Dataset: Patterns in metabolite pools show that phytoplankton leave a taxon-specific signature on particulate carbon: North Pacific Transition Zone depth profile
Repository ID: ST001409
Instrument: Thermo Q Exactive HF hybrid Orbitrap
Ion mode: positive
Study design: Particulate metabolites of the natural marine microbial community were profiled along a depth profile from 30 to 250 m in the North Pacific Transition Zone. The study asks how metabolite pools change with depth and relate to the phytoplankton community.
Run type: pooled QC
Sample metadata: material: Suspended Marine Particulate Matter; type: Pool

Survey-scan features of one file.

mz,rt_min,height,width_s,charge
204.964,8.61,4.7e4,29,-
202.966,8.61,4.4e4,26,-
172.110,8.61,4.3e4,90,-
176.093,8.61,3.2e4,14,-
152.118,8.61,3.1e4,30,-
298.806,8.61,2.9e4,11,-
243.958,8.63,1.1e5,37,-
341.831,8.63,7.7e4,25,-
427.023,8.63,5.8e4,38,-
308.892,8.63,5.1e4,22,-
169.008,8.63,4.7e4,12,-
439.211,8.63,4.3e4,59,-
343.828,8.63,3.9e4,21,-
103.051,8.63,3.8e4,53,-
246.986,8.63,3.8e4,45,-
121.089,8.63,3.6e4,6,-
82.066,8.63,3.5e4,21,-
399.755,8.64,7.2e4,26,-
242.880,8.64,4.5e4,27,-
130.050,8.64,4.5e4,15,-
339.833,8.66,8.5e4,25,-
184.108,8.66,7.5e4,21,-
144.077,8.66,5.4e4,73,-
414.939,8.66,5.2e4,45,-
314.886,8.66,4.3e4,17,-
257.165,8.66,3.4e4,13,-
241.004,8.66,3.1e4,17,-
184.956,8.68,1.3e5,38,-
440.781,8.68,3.5e4,21,-
300.163,8.71,4.3e4,26,-
94.546,8.72,1.6e5,24,-
115.059,8.72,4.2e4,23,-
300.804,8.72,2.9e4,12,-
284.295,8.74,3.3e4,24,-
228.981,8.75,1.4e5,39,-
357.015,8.75,9.6e4,54,-
412.941,8.75,8.9e4,40,-
303.155,8.75,3.8e4,14,-
336.326,8.75,3.6e4,26,-
177.055,8.75,3.1e4,5,-
159.076,8.78,2.9e4,6,-
270.148,8.81,2.9e4,4,-
228.134,8.83,1.0e5,17,-
207.073,8.83,5.8e4,46,-
226.118,8.83,4.9e4,14,-
214.126,8.83,4.2e4,87,-
194.129,8.83,4.1e4,70,-
187.004,8.83,3.7e4,13,-
182.129,8.83,3.6e4,8,-
129.139,8.83,3.4e4,28,-
100.059,8.83,3.3e4,16,-
93.045,8.83,3.0e4,21,-
198.112,8.83,2.9e4,15,-
511.892,8.84,6.4e4,32,-
156.138,8.84,3.0e4,15,-
105.043,8.86,6.6e4,51,-
170.129,8.86,4.2e4,40,-
269.035,8.86,4.0e4,25,-
154.134,8.87,1.6e5,12,-
138.027,8.87,6.5e4,38,-
63.058,8.87,5.7e4,21,-
132.965,8.87,2.9e4,14,-
146.081,8.89,1.2e5,45,-
194.887,8.89,5.8e4,11,-
180.113,8.89,5.0e4,39,-
221.897,8.89,4.5e4,13,-
149.060,8.89,4.2e4,77,-
274.274,8.89,3.9e4,68,-
200.128,8.89,3.6e4,7,-
285.971,8.89,3.5e4,16,-
206.980,8.89,3.3e4,14,-
143.048,8.90,1.4e5,54,-
324.846,8.90,1.1e5,13,-
444.867,8.90,1.1e5,15,-
322.847,8.90,9.1e4,13,-
137.071,8.90,8.9e4,18,-
192.888,8.90,7.4e4,8,-
195.121,8.90,7.3e4,47,-
215.103,8.90,4.5e4,88,-
272.970,8.90,3.8e4,23,-
243.134,8.90,3.6e4,13,-
297.160,8.90,3.5e4,34,-
358.270,8.90,3.5e4,5,-
167.013,8.90,3.2e4,14,-
199.127,8.92,8.6e4,13,-
129.077,8.92,7.0e4,25,-
312.910,8.92,5.5e4,17,-
326.844,8.92,5.0e4,14,-
385.197,8.92,4.5e4,24,-
279.159,8.92,4.4e4,56,-
456.884,8.92,4.3e4,14,-
159.113,8.92,4.1e4,92,-
300.192,8.92,4.0e4,14,-
138.091,8.92,3.8e4,16,-
261.160,8.92,3.4e4,30,-
185.092,8.92,3.2e4,24,-
256.300,8.92,2.9e4,20,-
82.014,8.93,1.5e5,66,-
165.008,8.93,6.0e4,14,-
283.282,8.93,5.9e4,116,-
